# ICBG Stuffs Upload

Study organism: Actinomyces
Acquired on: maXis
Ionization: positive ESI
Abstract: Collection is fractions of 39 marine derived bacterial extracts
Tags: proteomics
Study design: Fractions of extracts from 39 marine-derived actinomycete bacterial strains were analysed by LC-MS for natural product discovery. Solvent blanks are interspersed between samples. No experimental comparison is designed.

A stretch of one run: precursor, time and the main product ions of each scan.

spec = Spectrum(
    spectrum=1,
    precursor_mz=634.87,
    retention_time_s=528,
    msms=[(226.95,100),(158.96,38),(133.97,13),(90.98,11),(96.28,11),(223.91,11),(194.59,10),(362.92,10),(151.14,10),(171.64,10)]
)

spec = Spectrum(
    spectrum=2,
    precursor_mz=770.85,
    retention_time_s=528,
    msms=[(226.95,100),(158.96,57),(294.94,33),(228.96,32),(362.92,26),(83.73,22),(749.82,21),(98.75,21),(199.41,19),(770.67,19)]
)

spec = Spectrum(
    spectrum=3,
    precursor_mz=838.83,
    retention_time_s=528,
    msms=[(226.95,100),(158.96,42),(362.92,32),(430.91,22),(227.96,13),(107.97,11),(294.94,10),(469.29,10),(788.00,9),(184.89,9)]
)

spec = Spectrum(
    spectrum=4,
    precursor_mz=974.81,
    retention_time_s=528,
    msms=[(226.95,100),(362.92,50),(158.96,38),(430.91,26),(434.89,16),(164.74,14),(514.67,13),(152.40,13),(227.99,13),(431.93,12)]
)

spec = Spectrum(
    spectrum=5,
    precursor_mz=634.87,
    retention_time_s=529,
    msms=[(226.95,100),(158.96,74),(131.49,19),(632.07,17),(201.29,17),(277.16,17),(95.08,16),(208.08,16),(421.98,15),(598.45,15)]
)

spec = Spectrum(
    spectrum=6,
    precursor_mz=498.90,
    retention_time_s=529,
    msms=[(158.97,100),(226.95,36),(196.14,31),(90.98,29),(144.93,28),(226.98,27),(411.29,27),(193.10,26),(300.89,26),(121.04,24)]
)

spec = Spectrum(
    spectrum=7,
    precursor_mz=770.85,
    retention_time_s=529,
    msms=[(226.95,100),(158.96,47),(294.94,29),(227.94,20),(430.91,18),(362.93,17),(55.27,16),(362.96,16),(226.99,15),(768.85,15)]
)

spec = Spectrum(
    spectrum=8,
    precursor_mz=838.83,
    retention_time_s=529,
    msms=[(226.95,100),(362.92,55),(158.96,31),(430.91,28),(294.94,16),(836.74,14),(77.63,12),(149.48,12),(488.82,12),(837.06,12)]
)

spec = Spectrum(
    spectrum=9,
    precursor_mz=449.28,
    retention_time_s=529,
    msms=[(449.25,100),(350.27,63),(191.18,53),(81.42,50),(62.54,48),(179.00,47),(242.93,47),(446.31,47),(447.30,47),(123.08,46)]
)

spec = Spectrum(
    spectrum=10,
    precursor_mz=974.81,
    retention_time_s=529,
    msms=[(226.95,100),(430.91,41),(158.96,27),(362.92,26),(363.92,18),(344.08,17),(566.98,16),(518.84,14),(303.82,12),(678.73,12)]
)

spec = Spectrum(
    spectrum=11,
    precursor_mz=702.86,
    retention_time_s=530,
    msms=[(226.95,100),(158.96,68),(702.64,15),(405.19,15),(99.17,12),(702.94,12),(159.96,12),(699.49,12),(123.26,11),(294.94,11)]
)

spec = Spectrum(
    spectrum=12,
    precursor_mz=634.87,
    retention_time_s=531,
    msms=[(226.95,100),(158.96,34),(90.98,19),(227.95,17),(108.59,14),(58.04,13),(610.10,12),(118.36,12),(298.92,12),(491.28,11)]
)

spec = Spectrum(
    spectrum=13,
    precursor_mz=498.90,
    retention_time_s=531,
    msms=[(158.96,100),(226.95,47),(161.07,24),(157.09,21),(360.22,21),(497.31,21),(162.94,19),(252.87,19),(163.94,18),(90.97,18)]
)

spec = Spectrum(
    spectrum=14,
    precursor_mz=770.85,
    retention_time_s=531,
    msms=[(226.95,100),(158.96,48),(362.93,20),(768.72,16),(227.95,13),(767.72,13),(294.94,13),(271.17,12),(770.60,12),(750.83,11)]
)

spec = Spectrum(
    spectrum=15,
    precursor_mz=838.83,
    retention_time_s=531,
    msms=[(226.95,100),(362.93,46),(430.91,38),(294.94,19),(158.96,18),(301.21,12),(543.82,12),(836.90,12),(836.56,11),(158.48,11)]
)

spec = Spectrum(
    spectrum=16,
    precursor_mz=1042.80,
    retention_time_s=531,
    msms=[(226.95,100),(362.92,68),(430.91,68),(158.97,47),(227.96,41),(287.34,24),(566.88,24),(617.32,24),(498.89,23),(686.47,22)]
)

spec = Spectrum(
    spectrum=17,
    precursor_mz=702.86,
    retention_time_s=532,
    msms=[(226.95,100),(158.96,31),(362.93,19),(195.10,11),(227.95,9),(700.49,9),(702.78,9),(176.57,8),(686.70,8),(67.99,8)]
)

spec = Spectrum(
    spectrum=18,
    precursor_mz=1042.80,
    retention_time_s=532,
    msms=[(226.95,100),(362.93,57),(498.90,31),(158.96,28),(294.95,24),(175.12,23),(437.18,23),(430.91,20),(363.95,17),(396.00,16)]
)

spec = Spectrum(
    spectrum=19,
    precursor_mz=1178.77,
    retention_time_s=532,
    msms=[(226.95,100),(430.91,76),(362.93,75),(498.90,73),(268.93,37),(521.28,33),(159.98,33),(430.85,33),(880.94,33),(331.13,31)]
)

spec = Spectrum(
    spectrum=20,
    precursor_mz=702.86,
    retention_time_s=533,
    msms=[(226.95,100),(158.96,32),(226.98,29),(362.93,13),(306.46,11),(702.48,11),(702.87,10),(678.68,10),(679.77,10),(114.13,10)]
)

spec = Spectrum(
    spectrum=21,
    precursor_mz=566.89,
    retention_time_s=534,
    msms=[(226.95,100),(158.96,37),(230.93,15),(241.06,14),(564.50,14),(90.98,13),(228.95,13),(373.17,13),(199.00,13),(496.86,13)]
)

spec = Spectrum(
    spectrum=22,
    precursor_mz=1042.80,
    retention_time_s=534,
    msms=[(226.95,100),(362.92,51),(634.89,31),(430.91,27),(498.90,21),(158.98,20),(298.91,20),(331.22,19),(788.99,17),(363.92,17)]
)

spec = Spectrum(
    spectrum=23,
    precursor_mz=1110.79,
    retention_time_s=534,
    msms=[(226.95,100),(362.93,34),(566.88,26),(158.97,25),(430.91,24),(702.87,23),(634.88,21),(294.95,18),(498.91,18),(756.74,17)]
)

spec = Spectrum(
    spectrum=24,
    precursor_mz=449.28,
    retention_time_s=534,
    msms=[(447.28,100),(175.96,56),(103.97,53),(178.98,52),(107.94,49),(107.97,48),(235.13,48),(277.18,42),(105.95,41),(180.00,41)]
)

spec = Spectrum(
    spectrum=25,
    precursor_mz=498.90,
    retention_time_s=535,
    msms=[(158.96,100),(226.96,100),(496.27,56),(497.31,44),(310.16,44),(498.81,43),(229.04,40),(189.13,39),(495.64,38),(223.12,37)]
)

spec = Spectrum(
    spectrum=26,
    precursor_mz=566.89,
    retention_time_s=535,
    msms=[(158.96,100),(226.95,97),(263.14,23),(211.85,23),(544.03,20),(463.29,19),(59.33,19),(227.95,19),(58.75,18),(564.37,18)]
)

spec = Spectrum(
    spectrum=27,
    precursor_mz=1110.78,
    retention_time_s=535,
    msms=[(430.91,100),(226.95,83),(362.92,35),(707.85,35),(308.17,28),(396.22,26),(566.88,26),(498.88,25),(385.27,24),(932.69,24)]
)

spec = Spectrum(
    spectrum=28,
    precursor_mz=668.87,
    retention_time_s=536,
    msms=[(226.95,100),(311.30,21),(227.01,19),(90.97,18),(294.95,17),(158.96,16),(298.93,15),(102.26,15),(665.78,14),(288.13,14)]
)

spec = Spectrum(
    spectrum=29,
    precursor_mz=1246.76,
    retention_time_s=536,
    msms=[(226.95,100),(362.93,47),(498.90,37),(498.93,37),(1203.31,36),(566.89,33),(702.86,29),(158.97,27),(294.94,27),(373.00,26)]
)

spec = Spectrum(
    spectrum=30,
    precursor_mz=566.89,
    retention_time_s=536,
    msms=[(158.96,100),(226.95,52),(90.98,26),(161.02,14),(162.94,13),(230.93,13),(523.42,12),(102.46,12),(384.82,12),(111.88,11)]
)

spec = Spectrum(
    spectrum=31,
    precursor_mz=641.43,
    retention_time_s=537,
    msms=[(641.44,100),(641.58,39),(283.25,38),(639.41,32),(158.97,31),(149.09,23),(192.00,23),(107.97,22),(54.64,22),(620.08,20)]
)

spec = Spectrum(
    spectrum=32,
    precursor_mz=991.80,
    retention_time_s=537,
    msms=[(226.95,100),(158.97,69),(379.92,48),(362.93,47),(960.36,41),(583.87,39),(454.54,38),(488.82,38),(524.83,38),(132.99,36)]
)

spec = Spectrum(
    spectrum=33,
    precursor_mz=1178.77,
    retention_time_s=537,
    msms=[(226.95,100),(362.93,89),(294.94,70),(158.96,57),(566.88,56),(430.92,55),(925.28,38),(685.36,34),(507.15,32),(914.69,29)]
)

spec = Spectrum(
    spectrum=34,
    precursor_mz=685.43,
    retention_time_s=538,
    msms=[(685.44,100),(683.81,30),(685.61,27),(683.63,26),(671.49,25),(683.43,22),(496.80,21),(74.85,21),(128.96,21),(147.08,21)]
)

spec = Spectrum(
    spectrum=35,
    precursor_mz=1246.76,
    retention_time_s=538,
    msms=[(226.95,100),(362.93,54),(430.90,42),(158.97,40),(566.88,30),(634.89,30),(294.94,27),(898.80,27),(169.46,26),(431.91,25)]
)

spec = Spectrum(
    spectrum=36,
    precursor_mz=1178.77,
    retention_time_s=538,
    msms=[(226.95,100),(362.93,39),(430.92,37),(702.85,23),(634.89,21),(837.76,18),(975.85,17),(373.90,16),(759.64,16),(796.75,16)]
)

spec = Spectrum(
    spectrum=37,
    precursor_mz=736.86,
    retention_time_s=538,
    msms=[(226.95,100),(466.23,35),(158.96,34),(353.31,31),(70.29,28),(737.13,28),(50.33,27),(694.14,27),(59.73,26),(698.46,25)]
)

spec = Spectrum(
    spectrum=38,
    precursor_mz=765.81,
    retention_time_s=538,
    msms=[(226.95,100),(57.84,30),(295.20,28),(642.74,28),(207.09,26),(740.81,25),(199.44,24),(747.52,23),(362.93,23),(346.21,22)]
)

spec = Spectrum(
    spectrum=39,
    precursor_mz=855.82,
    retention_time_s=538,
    msms=[(226.95,100),(855.51,42),(242.93,41),(855.68,40),(430.92,38),(503.41,38),(107.97,36),(167.06,33),(853.77,33),(180.96,29)]
)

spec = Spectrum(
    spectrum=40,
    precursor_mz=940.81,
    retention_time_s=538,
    msms=[(226.95,100),(158.96,72),(509.82,49),(447.91,45),(242.92,43),(303.23,39),(876.30,36),(277.15,36),(425.25,36),(634.93,36)]
)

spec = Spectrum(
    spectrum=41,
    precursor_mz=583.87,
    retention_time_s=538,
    msms=[(583.54,100),(581.46,75),(148.93,71),(261.02,71),(160.10,68),(501.67,67),(109.10,63),(541.48,62),(243.95,61),(49.67,58)]
)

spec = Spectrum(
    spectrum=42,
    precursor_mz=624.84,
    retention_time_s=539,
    msms=[(255.19,100),(158.96,96),(356.16,93),(434.89,93),(501.31,93),(243.94,91),(526.89,91),(121.41,86),(216.92,86),(326.08,82)]
)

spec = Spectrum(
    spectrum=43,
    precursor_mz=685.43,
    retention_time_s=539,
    msms=[(685.43,100),(226.95,29),(685.63,22),(685.50,22),(683.62,20),(649.41,17),(243.95,16),(663.12,15),(158.97,14),(353.83,14)]
)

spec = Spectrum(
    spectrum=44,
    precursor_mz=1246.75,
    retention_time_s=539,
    msms=[(226.95,100),(430.91,69),(498.90,54),(158.97,54),(362.92,46),(374.22,44),(702.88,43),(986.22,38),(413.54,37),(583.46,36)]
)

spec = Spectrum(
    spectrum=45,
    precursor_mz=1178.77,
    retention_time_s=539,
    msms=[(226.95,100),(430.92,58),(498.90,53),(158.96,53),(362.93,50),(702.88,47),(566.89,31),(226.77,27),(627.86,25),(227.96,25)]
)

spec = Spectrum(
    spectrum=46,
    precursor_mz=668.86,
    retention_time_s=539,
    msms=[(226.95,100),(311.30,27),(311.13,25),(283.27,23),(503.30,23),(625.07,23),(188.11,22),(205.13,20),(258.43,19),(90.98,19)]
)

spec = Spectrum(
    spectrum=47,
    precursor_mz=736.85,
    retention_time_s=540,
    msms=[(226.95,100),(158.96,89),(301.21,46),(733.59,39),(56.32,33),(531.21,31),(344.81,29),(430.92,28),(736.77,27),(317.27,25)]
)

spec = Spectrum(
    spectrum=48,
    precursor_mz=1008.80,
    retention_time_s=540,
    msms=[(226.95,100),(362.92,57),(226.99,31),(437.78,30),(148.55,30),(407.14,28),(304.62,28),(536.95,27),(345.19,26),(77.35,25)]
)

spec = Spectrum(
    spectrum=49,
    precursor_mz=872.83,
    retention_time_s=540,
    msms=[(226.95,100),(158.96,55),(315.56,34),(420.85,33),(582.77,33),(632.36,32),(138.99,29),(242.92,29),(838.07,29),(159.96,28)]
)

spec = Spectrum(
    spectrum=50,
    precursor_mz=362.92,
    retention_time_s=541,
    msms=[(158.97,100),(226.95,65),(271.84,51),(85.84,49),(177.05,46),(130.03,45),(91.05,44),(307.12,43),(159.12,37),(49.54,36)]
)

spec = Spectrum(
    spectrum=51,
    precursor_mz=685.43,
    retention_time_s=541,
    msms=[(685.44,100),(158.97,32),(685.53,27),(366.91,26),(78.54,26),(137.78,25),(226.96,25),(685.65,24),(46.49,23),(437.28,23)]
)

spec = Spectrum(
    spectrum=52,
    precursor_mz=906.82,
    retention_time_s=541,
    msms=[(226.95,100),(362.93,73),(158.96,57),(430.92,25),(294.94,13),(837.58,12),(85.05,11),(186.76,11),(532.89,11),(243.95,11)]
)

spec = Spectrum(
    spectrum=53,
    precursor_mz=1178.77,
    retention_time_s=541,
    msms=[(362.93,100),(226.95,88),(430.93,60),(566.89,59),(567.88,47),(498.89,42),(634.87,39),(702.85,35),(158.96,31),(242.96,30)]
)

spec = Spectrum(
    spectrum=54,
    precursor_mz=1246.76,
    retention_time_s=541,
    msms=[(226.95,100),(634.89,29),(770.85,28),(430.91,26),(702.83,24),(498.90,22),(488.35,21),(431.91,20),(242.93,19),(133.77,18)]
)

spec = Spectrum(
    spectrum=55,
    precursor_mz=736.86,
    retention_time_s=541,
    msms=[(226.95,100),(158.96,77),(736.78,41),(702.45,37),(227.96,35),(362.96,35),(465.22,35),(80.47,35),(230.92,35),(737.15,35)]
)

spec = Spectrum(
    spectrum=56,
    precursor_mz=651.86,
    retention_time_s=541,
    msms=[(106.95,100),(226.95,72),(158.97,64),(242.93,60),(580.33,60),(604.42,58),(650.00,57),(614.40,55),(228.96,52),(556.86,52)]
)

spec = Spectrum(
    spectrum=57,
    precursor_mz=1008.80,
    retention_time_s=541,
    msms=[(226.95,100),(430.92,67),(362.93,58),(770.85,47),(50.23,43),(664.97,41),(354.15,40),(286.07,39),(201.94,37),(344.24,37)]
)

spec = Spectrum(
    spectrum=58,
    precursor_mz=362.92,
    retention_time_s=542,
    msms=[(158.97,100),(226.96,48),(70.32,37),(69.07,36),(97.10,35),(241.19,32),(306.23,31),(90.98,30),(150.97,24),(363.16,22)]
)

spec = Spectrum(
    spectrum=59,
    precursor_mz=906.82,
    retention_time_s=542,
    msms=[(226.95,100),(430.91,21),(158.96,18),(227.96,10),(362.92,10),(498.89,8),(299.03,7),(294.94,7),(426.32,7),(55.11,6)]
)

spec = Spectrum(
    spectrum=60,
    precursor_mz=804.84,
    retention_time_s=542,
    msms=[(226.95,100),(158.96,33),(505.95,25),(803.24,23),(132.99,23),(774.46,22),(229.97,22),(329.25,22),(175.04,18),(586.56,18)]
)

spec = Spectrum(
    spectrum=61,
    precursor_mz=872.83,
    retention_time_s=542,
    msms=[(158.96,100),(226.95,94),(478.38,35),(324.14,34),(353.82,34),(430.92,33),(498.91,32),(415.72,32),(499.56,31),(219.15,30)]
)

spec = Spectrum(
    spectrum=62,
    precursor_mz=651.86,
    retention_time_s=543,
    msms=[(158.96,100),(226.95,57),(648.77,42),(294.95,40),(243.94,38),(640.90,35),(492.84,32),(97.07,31),(254.99,31),(372.14,30)]
)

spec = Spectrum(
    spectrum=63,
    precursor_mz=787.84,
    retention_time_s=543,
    msms=[(226.95,100),(158.97,31),(242.93,26),(105.95,21),(362.92,20),(301.15,18),(371.18,18),(764.57,17),(785.47,17),(787.67,17)]
)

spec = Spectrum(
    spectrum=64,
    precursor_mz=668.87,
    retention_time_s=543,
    msms=[(226.95,100),(158.96,90),(668.63,55),(311.30,42),(158.99,38),(628.24,38),(645.75,36),(648.48,36),(199.13,35),(260.12,34)]
)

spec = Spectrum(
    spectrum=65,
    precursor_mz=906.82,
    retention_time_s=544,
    msms=[(226.95,100),(430.91,52),(362.93,28),(158.96,17),(228.95,11),(294.93,10),(498.93,10),(839.73,9),(364.95,8),(160.96,8)]
)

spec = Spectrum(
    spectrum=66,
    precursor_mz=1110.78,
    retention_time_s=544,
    msms=[(226.95,100),(430.92,63),(158.97,42),(566.89,29),(362.92,25),(294.94,20),(431.91,17),(140.69,15),(174.83,14),(294.34,14)]
)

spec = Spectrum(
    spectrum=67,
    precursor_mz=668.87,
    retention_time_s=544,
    msms=[(226.95,100),(158.96,79),(430.90,31),(140.95,24),(629.92,24),(435.88,23),(327.24,23),(210.09,22),(602.47,22),(633.43,22)]
)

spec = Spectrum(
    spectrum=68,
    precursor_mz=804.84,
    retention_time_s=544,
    msms=[(226.95,100),(158.96,38),(159.97,35),(294.95,22),(362.92,20),(401.30,18),(79.94,17),(205.08,17),(753.83,17),(362.97,17)]
)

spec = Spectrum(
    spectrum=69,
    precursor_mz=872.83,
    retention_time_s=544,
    msms=[(226.95,100),(158.96,43),(430.92,42),(362.92,30),(796.81,29),(463.82,27),(227.96,27),(287.27,26),(80.48,25),(228.96,24)]
)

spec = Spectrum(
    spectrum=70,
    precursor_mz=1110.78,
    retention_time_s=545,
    msms=[(226.95,100),(430.91,42),(362.93,27),(158.97,22),(634.88,17),(498.91,15),(1034.62,14),(699.36,13),(153.27,13),(191.01,13)]
)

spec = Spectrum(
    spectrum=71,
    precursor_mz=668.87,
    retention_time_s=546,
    msms=[(226.95,100),(668.59,42),(112.93,32),(190.10,31),(294.94,31),(666.65,30),(240.29,28),(649.77,28),(476.30,28),(75.42,26)]
)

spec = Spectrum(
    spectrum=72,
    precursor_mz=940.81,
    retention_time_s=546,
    msms=[(226.95,100),(227.95,39),(158.97,25),(156.49,23),(586.56,22),(566.90,21),(235.08,20),(846.72,19),(523.29,19),(278.16,18)]
)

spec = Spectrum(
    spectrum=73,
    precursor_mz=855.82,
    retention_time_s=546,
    msms=[(226.95,100),(362.92,49),(209.87,30),(221.08,29),(815.56,29),(193.61,28),(242.93,27),(195.09,26),(431.93,26),(460.77,26)]
)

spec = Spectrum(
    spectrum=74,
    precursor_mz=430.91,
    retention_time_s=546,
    msms=[(158.96,100),(227.95,26),(123.12,21),(159.97,21),(88.63,19),(373.21,17),(415.31,17),(184.89,17),(90.97,17),(431.20,17)]
)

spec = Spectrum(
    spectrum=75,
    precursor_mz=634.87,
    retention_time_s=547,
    msms=[(226.95,100),(158.97,42),(227.95,13),(362.92,9),(56.56,8),(294.94,7),(69.26,7),(609.37,7),(107.89,6),(78.47,6)]
)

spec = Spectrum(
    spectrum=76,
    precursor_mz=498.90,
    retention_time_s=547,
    msms=[(158.96,100),(90.98,38),(252.88,28),(226.95,23),(162.94,22),(184.89,20),(158.99,18),(82.07,18),(159.98,18),(496.33,17)]
)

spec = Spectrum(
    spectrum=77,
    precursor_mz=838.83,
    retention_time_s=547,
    msms=[(226.95,100),(362.93,30),(158.96,30),(430.91,26),(294.93,16),(678.74,9),(227.96,8),(201.61,6),(702.86,6),(108.39,6)]
)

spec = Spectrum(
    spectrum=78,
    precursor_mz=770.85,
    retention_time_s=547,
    msms=[(226.95,100),(158.96,43),(362.92,18),(430.92,11),(437.19,8),(227.95,7),(498.93,6),(768.53,6),(434.88,6),(410.27,5)]
)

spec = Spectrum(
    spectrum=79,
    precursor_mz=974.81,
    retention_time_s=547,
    msms=[(226.95,100),(362.92,50),(430.92,32),(158.96,21),(566.89,17),(498.90,15),(355.99,11),(164.34,10),(294.93,10),(229.96,10)]
)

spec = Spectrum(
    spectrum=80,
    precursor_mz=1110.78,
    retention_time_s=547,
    msms=[(226.95,100),(362.92,82),(498.90,57),(430.92,50),(566.88,26),(432.91,23),(158.96,21),(227.96,20),(996.70,17),(90.98,17)]
)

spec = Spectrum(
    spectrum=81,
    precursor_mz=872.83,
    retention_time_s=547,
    msms=[(226.95,100),(362.92,69),(158.96,60),(430.91,45),(634.87,35),(420.82,32),(777.12,27),(135.01,24),(333.28,24),(160.98,24)]
)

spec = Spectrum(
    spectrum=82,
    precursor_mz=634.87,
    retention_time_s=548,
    msms=[(226.95,100),(158.96,88),(362.92,12),(298.92,11),(301.22,10),(503.40,9),(93.86,9),(338.90,9),(67.76,8),(261.14,8)]
)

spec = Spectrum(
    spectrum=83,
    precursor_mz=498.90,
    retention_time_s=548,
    msms=[(158.96,100),(226.95,30),(162.94,18),(230.93,12),(144.93,12),(381.72,12),(298.90,11),(160.97,11),(252.87,11),(112.32,10)]
)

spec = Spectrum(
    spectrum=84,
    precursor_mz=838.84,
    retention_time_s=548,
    msms=[(226.95,100),(158.96,37),(362.93,30),(430.91,17),(498.90,8),(294.94,7),(366.90,6),(227.95,5),(752.73,5),(108.55,5)]
)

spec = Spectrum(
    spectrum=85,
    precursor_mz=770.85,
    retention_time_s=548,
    msms=[(226.95,100),(158.96,65),(362.93,30),(294.94,13),(767.70,11),(227.96,11),(768.64,10),(550.95,9),(228.96,9),(68.69,9)]
)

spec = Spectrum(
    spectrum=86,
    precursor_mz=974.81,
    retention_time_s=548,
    msms=[(226.95,100),(430.91,45),(362.92,39),(158.96,25),(377.99,8),(566.89,8),(502.87,8),(565.00,8),(135.18,7),(225.95,7)]
)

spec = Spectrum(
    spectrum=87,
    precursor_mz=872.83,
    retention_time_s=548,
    msms=[(226.95,100),(158.97,43),(430.91,28),(362.93,27),(872.74,19),(498.90,17),(465.23,17),(385.66,15),(598.45,15),(474.89,15)]
)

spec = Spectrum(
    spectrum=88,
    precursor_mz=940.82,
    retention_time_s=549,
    msms=[(226.95,100),(158.96,36),(362.93,25),(430.92,19),(258.89,16),(434.89,16),(415.28,15),(468.87,15),(327.12,15),(282.99,14)]
)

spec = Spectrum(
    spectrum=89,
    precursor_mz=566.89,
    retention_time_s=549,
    msms=[(226.95,100),(158.97,59),(227.96,19),(135.28,11),(90.98,10),(366.91,9),(363.23,9),(133.08,9),(162.94,9),(429.28,9)]
)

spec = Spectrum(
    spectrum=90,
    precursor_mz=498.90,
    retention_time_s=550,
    msms=[(158.97,100),(230.93,28),(162.94,27),(226.95,22),(73.55,16),(341.20,15),(71.71,14),(105.91,14),(163.95,14),(184.89,13)]
)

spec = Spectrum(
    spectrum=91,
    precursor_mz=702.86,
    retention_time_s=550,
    msms=[(226.95,100),(158.97,55),(159.97,14),(362.92,11),(90.97,11),(294.94,7),(430.91,6),(227.96,6),(55.43,6),(223.34,6)]
)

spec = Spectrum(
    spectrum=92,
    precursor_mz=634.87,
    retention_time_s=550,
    msms=[(226.95,100),(158.96,75),(227.95,28),(228.98,9),(634.50,8),(312.31,7),(333.42,7),(113.99,7),(366.95,7),(502.87,7)]
)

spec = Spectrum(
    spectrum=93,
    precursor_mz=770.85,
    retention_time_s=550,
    msms=[(226.95,100),(158.96,56),(430.91,26),(362.93,14),(298.91,9),(84.86,6),(100.28,6),(372.15,6),(434.88,6),(240.97,6)]
)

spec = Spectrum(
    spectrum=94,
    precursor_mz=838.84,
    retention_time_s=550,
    msms=[(226.95,100),(362.93,38),(158.96,21),(430.91,16),(498.88,10),(294.94,7),(226.85,6),(566.89,5),(228.95,5),(227.95,5)]
)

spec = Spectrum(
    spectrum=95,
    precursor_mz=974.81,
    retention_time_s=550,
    msms=[(226.95,100),(362.93,39),(430.91,22),(566.88,14),(158.96,11),(124.08,6),(364.92,6),(294.94,6),(634.88,6),(52.84,5)]
)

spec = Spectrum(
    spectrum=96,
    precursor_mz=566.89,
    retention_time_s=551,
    msms=[(158.97,100),(226.95,68),(321.85,13),(564.65,11),(189.06,11),(226.56,10),(227.95,10),(206.95,10),(161.02,10),(564.35,9)]
)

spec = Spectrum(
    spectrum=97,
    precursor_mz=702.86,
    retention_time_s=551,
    msms=[(226.95,100),(158.97,54),(294.94,14),(227.95,14),(362.92,11),(699.98,8),(699.63,8),(76.56,6),(702.49,6),(119.89,5)]
)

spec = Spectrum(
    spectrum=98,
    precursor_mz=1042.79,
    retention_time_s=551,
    msms=[(226.95,100),(362.93,34),(430.91,24),(158.96,19),(498.90,17),(227.96,13),(566.90,10),(702.88,9),(294.94,9),(431.91,8)]
)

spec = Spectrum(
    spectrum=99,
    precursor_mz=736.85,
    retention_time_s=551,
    msms=[(226.95,100),(362.92,28),(230.92,21),(158.96,21),(420.46,18),(294.94,17),(235.14,16),(111.00,16),(193.09,16),(622.21,15)]
)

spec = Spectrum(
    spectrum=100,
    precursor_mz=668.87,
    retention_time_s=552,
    msms=[(226.95,100),(158.96,84),(397.23,31),(171.70,25),(247.13,24),(294.93,24),(231.10,23),(195.07,22),(108.04,22),(329.24,21)]
)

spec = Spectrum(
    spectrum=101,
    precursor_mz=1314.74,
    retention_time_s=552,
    msms=[(430.92,100),(226.95,91),(362.92,87),(158.96,59),(770.86,49),(513.28,44),(702.85,42),(218.25,36),(431.35,33),(567.31,32)]
)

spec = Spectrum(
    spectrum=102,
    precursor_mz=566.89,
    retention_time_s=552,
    msms=[(226.95,100),(158.96,80),(122.72,20),(230.93,18),(156.99,17),(223.50,15),(131.07,14),(291.15,14),(458.82,13),(567.16,13)]
)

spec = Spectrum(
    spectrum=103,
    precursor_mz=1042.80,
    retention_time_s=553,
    msms=[(226.95,100),(362.93,35),(430.92,33),(158.97,25),(294.94,19),(687.46,18),(498.91,18),(566.88,15),(169.54,13),(184.00,13)]
)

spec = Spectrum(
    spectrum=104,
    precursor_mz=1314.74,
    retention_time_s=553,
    msms=[(226.95,100),(465.23,39),(430.91,32),(176.91,28),(634.86,28),(1058.01,28),(633.04,25),(534.00,25),(303.01,24),(529.42,24)]
)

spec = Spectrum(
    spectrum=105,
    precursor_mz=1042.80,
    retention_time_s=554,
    msms=[(226.95,100),(158.96,17),(362.93,16),(430.91,14),(294.94,13),(329.24,10),(227.97,9),(465.22,9),(803.78,8),(210.98,7)]
)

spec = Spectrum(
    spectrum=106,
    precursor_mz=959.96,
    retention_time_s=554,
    msms=[(226.95,100),(216.93,39),(465.24,39),(704.53,38),(230.92,37),(371.16,37),(402.84,36),(158.97,35),(488.84,35),(394.16,34)]
)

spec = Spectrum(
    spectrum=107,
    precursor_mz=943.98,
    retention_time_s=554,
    msms=[(226.95,100),(329.23,66),(158.96,65),(465.21,50),(430.92,49),(371.31,48),(605.16,46),(362.93,44),(301.22,43),(431.91,37)]
)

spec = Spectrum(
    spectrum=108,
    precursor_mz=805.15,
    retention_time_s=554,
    msms=[(329.25,100),(158.97,80),(226.95,70),(465.22,68),(372.19,34),(363.93,32),(397.17,32),(230.94,31),(761.74,30),(461.32,28)]
)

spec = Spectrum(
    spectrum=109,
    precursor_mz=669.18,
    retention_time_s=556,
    msms=[(329.24,100),(158.97,73),(188.29,59),(667.49,53),(226.95,47),(382.41,46),(666.94,43),(312.32,41),(465.20,41),(603.33,41)]
)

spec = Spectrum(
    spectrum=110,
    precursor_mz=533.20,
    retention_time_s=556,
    msms=[(329.25,100),(257.11,50),(499.80,49),(158.97,46),(132.98,43),(111.59,42),(345.23,42),(532.86,42),(396.86,41),(320.87,40)]
)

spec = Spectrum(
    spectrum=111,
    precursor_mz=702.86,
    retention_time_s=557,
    msms=[(158.96,100),(226.95,100),(362.92,36),(75.55,25),(189.10,24),(667.91,24),(228.96,23),(148.78,22),(431.30,22),(518.25,21)]
)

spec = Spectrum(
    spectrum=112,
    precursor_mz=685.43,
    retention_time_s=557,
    msms=[(685.44,100),(220.95,79),(553.41,65),(633.42,58),(304.99,56),(474.80,56),(377.14,55),(494.37,52),(341.24,51),(408.80,51)]
)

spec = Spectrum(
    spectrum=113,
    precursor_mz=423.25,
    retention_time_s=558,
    msms=[(235.10,100),(47.51,58),(173.02,52),(268.91,51),(191.00,50),(249.86,50),(355.19,50),(84.01,49),(293.17,49),(63.66,48)]
)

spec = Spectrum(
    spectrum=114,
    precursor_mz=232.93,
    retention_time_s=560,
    msms=[(140.92,100),(176.94,58),(99.97,46),(158.93,44),(96.93,34),(156.99,33),(187.00,33),(176.03,31),(114.96,29),(97.71,27)]
)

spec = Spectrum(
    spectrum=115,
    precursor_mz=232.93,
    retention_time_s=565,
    msms=[(158.93,100),(140.92,85),(173.74,50),(201.94,48),(230.94,44),(199.43,42),(191.92,40),(181.41,39),(208.44,37),(85.31,36)]
)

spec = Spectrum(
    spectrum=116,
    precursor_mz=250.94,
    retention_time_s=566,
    msms=[(200.94,100),(184.93,71),(196.93,70),(81.63,68),(234.96,67),(239.94,58),(181.93,57),(144.91,56),(164.93,56),(203.94,54)]
)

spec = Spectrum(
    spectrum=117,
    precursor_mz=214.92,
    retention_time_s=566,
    msms=[(143.99,100),(138.95,93),(173.89,84),(146.12,82),(96.93,78),(152.96,78),(164.93,78),(148.72,73),(201.44,65),(57.95,64)]
)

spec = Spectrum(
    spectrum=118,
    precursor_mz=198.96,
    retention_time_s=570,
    msms=[(158.97,100),(156.97,57),(120.95,54),(138.97,48),(174.98,47),(174.97,45),(176.98,39),(152.95,39),(138.09,38),(89.19,37)]
)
